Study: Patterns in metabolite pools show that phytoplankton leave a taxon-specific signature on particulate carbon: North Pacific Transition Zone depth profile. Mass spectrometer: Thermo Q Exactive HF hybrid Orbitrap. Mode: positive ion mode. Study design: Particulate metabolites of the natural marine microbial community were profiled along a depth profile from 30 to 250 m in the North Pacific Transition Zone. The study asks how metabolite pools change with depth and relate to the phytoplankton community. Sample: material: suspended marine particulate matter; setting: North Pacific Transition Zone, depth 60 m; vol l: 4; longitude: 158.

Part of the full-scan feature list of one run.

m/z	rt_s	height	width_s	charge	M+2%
382.200	338	6.2e4	8	-	-
302.139	338	6.1e4	128	-	-
164.118	338	6.0e4	397	-	-
227.515	338	5.8e4	7	-	-
207.113	338	4.8e4	6	-	-
126.086	338	4.7e4	64	-	-
445.870	338	4.5e4	7	-	-
275.103	338	4.2e4	15	-	-
329.125	338	4.1e4	17	-	-
328.202	338	4.1e4	72	-	-
331.934	338	4.0e4	10	-	-
181.170	338	2.0e5	398	-	-
138.475	338	8.2e4	6	-	-
227.139	338	7.6e4	135	-	-
88.051	338	7.1e4	424	-	-
329.936	338	5.1e4	14	-	-
117.103	338	3.9e4	10	-	-
249.185	338	3.8e4	17	-	-
196.884	339	1.4e5	16	-	-
255.939	339	9.9e4	14	-	-
124.041	339	9.3e4	14	-	-
339.920	339	8.1e4	44	-	-
317.041	339	7.7e4	18	-	-
281.888	339	7.0e4	25	-	-
138.091	339	6.3e4	35	-	-
241.003	339	6.2e4	21	-	-
366.823	339	6.0e4	12	-	-
326.925	339	4.9e4	45	-	-
211.108	339	4.5e4	58	-	-
211.913	339	4.0e4	11	-	-
170.092	339	3.9e4	6	-	-
238.914	340	2.0e5	17	-	-
158.118	340	1.7e5	30	-	-
280.263	340	1.1e5	390	-	-
132.065	340	4.1e4	14	-	-
180.044	340	3.9e4	56	-	-
165.077	340	3.7e4	6	-	-
506.708	341	1.1e5	11	-	-
133.076	341	4.6e4	47	-	-
283.819	342	2.5e5	12	-	-
167.007	342	1.7e5	27	-	-
236.910	342	1.5e5	17	-	-
223.895	342	8.7e4	17	-	-
227.514	342	5.7e4	9	-	-
196.144	342	4.6e4	10	-	-
149.014	342	3.8e4	15	-	-
242.158	342	3.4e4	11	-	-
456.884	343	2.4e5	21	-	-
458.883	343	2.3e5	21	-	-
308.832	343	2.0e5	11	-	-
281.821	343	1.8e5	12	-	-
446.865	343	1.7e5	18	-	-
277.890	343	1.5e5	38	-	-
285.817	343	1.2e5	11	-	-
500.713	343	1.1e5	9	-	-
312.828	343	1.1e5	13	-	-
531.802	343	9.2e4	17	-	-
147.977	343	8.9e4	22	-	-
152.948	343	8.2e4	15	-	-
277.199	343	6.1e4	68	-	-
372.752	343	5.8e4	10	-	-
549.813	343	5.5e4	17	-	-
182.092	343	5.1e4	69	-	-
189.002	343	4.8e4	55	-	-
270.279	343	4.2e4	15	-	-
269.035	343	4.2e4	12	-	-
154.947	343	4.0e4	12	-	-
636.748	343	4.0e4	10	-	-
152.071	343	3.4e4	34	-	-
400.992	343	3.2e4	15	-	-
136.087	344	2.7e5	381	-	-
504.709	344	2.2e5	9	-	-
130.967	344	2.2e5	17	-	-
310.830	344	2.2e5	13	-	-
105.954	344	1.9e5	22	-	-
279.889	344	1.7e5	46	-	-
315.043	344	1.6e5	18	-	-
145.979	344	1.6e5	26	-	-
533.800	344	1.5e5	15	-	-
253.941	344	1.1e5	17	-	-
132.965	344	1.1e5	19	-	-
547.815	344	1.0e5	17	-	-
275.937	344	9.6e4	18	-	-
545.817	344	8.6e4	14	-	-
253.093	344	8.3e4	35	-	-
314.146	344	7.9e4	33	-	-
400.973	344	7.5e4	30	-	-
593.641	344	7.3e4	8	-	-
398.994	344	6.7e4	40	-	-
460.881	344	5.1e4	22	-	-
591.643	344	4.9e4	7	-	-
399.762	344	4.5e4	8	-	-
168.088	344	4.4e4	58	-	-
234.912	345	1.8e5	16	-	-
277.935	345	1.0e5	19	-	-
266.223	345	9.3e4	263	-	-
336.181	345	9.3e4	250	-	-
73.077	345	7.5e4	14	-	-
368.822	345	7.2e4	17	-	-
252.940	345	5.6e4	13	-	-
375.960	345	5.3e4	22	-	-
184.108	345	5.0e4	6	-	-
411.989	345	5.0e4	14	-	-
102.075	345	4.8e4	76	-	-
152.118	345	4.7e4	58	-	-
341.919	345	4.6e4	14	-	-
238.908	345	4.6e4	13	-	-
250.941	345	4.6e4	17	-	-
207.113	345	4.0e4	4	-	-
301.028	345	4.0e4	7	-	-
419.772	345	4.0e4	6	-	-
374.750	345	3.9e4	4	-	-
195.124	346	6.9e4	178	-	-
114.128	346	6.0e4	47	-	-
166.072	346	5.3e4	20	-	-
84.058	347	9.4e4	116	-	-
283.282	347	6.9e4	248	-	-
194.093	347	5.1e4	8	-	-
170.129	347	4.6e4	59	-	-
167.101	347	4.2e4	9	-	-
71.061	347	3.9e4	5	-	-
140.107	347	3.8e4	9	-	-
60.081	347	3.7e4	38	-	-
367.952	348	4.7e4	8	-	-
191.129	348	4.3e4	6	-	-
135.102	348	4.1e4	9	-	-
158.081	348	3.4e4	8	-	-
121.072	348	5.3e4	19	-	-
188.118	348	3.6e4	28	-	-
136.022	349	3.3e4	22	-	-
150.091	350	3.7e4	16	-	-
336.147	350	3.6e4	15	-	-
313.996	351	5.4e4	53	-	-
284.197	351	4.6e4	47	-	-
288.144	351	4.1e4	70	-	-
82.066	351	4.1e4	8	-	-
316.284	351	3.9e4	7	-	-
221.129	351	3.8e4	13	-	-
174.103	351	3.7e4	30	-	-
119.126	351	3.5e4	8	-	-
299.160	351	3.5e4	16	-	-
190.108	352	1.9e5	34	-	-
117.147	352	1.5e5	209	-	-
156.138	352	3.3e4	7	-	-
243.149	353	7.0e4	301	-	-
196.144	353	4.6e4	55	-	-
209.128	353	3.7e4	30	-	-
353.353	354	4.0e4	26	-	-
284.295	354	3.7e4	9	-	-
161.096	355	3.3e4	47	-	-
124.112	356	4.5e4	53	-	-
220.119	358	4.8e4	42	-	-
144.077	359	5.2e4	26	-	-
100.059	359	4.4e4	64	-	-
138.049	359	5.4e4	16	-	-
330.264	359	3.5e4	31	-	-
133.076	359	3.5e4	20	-	-
211.108	360	3.2e4	16	-	-
216.124	361	4.8e4	70	-	-
167.118	361	4.7e4	66	-	-
244.119	361	4.1e4	56	-	-
71.061	361	3.6e4	17	-	-
207.124	362	1.5e5	400	-	-
115.123	362	7.0e4	73	-	-
331.201	362	4.6e4	53	-	-
193.002	362	3.7e4	9	-	-
432.238	362	3.5e4	10	-	-
423.120	362	3.3e4	5	-	-
227.515	362	3.3e4	15	-	-
209.103	362	3.2e4	9	-	-
230.140	363	1.3e5	398	-	-
186.113	363	4.5e4	22	-	-
143.154	363	4.4e4	56	-	-
219.124	363	4.1e4	41	-	-
218.129	363	4.0e4	58	-	-
131.162	363	3.8e4	60	-	-
279.019	363	3.6e4	37	-	-
186.222	363	3.5e4	12	-	-
126.078	364	1.3e5	30	-	-
138.066	364	1.2e5	97	-	-
210.087	364	1.0e5	392	-	-
187.004	364	9.4e4	68	-	-
208.108	364	3.9e4	54	-	-
165.139	364	3.5e4	26	-	-
435.167	364	3.1e4	14	-	-
122.071	365	1.8e5	396	-	-
218.139	365	1.5e5	30	-	-
137.082	365	7.6e4	11	-	-
170.092	365	5.5e4	59	-	-
174.112	365	4.9e4	48	-	-
164.093	365	4.4e4	60	-	-
574.240	365	4.1e4	20	-	-
169.108	365	3.6e4	8	-	-
241.004	365	3.4e4	32	-	-
124.041	366	1.0e5	26	-	-
109.102	366	5.3e4	69	-	-
279.159	366	5.1e4	61	-	-
366.210	366	4.2e4	32	-	-
226.108	366	3.6e4	26	-	-
314.908	366	3.6e4	15	-	-
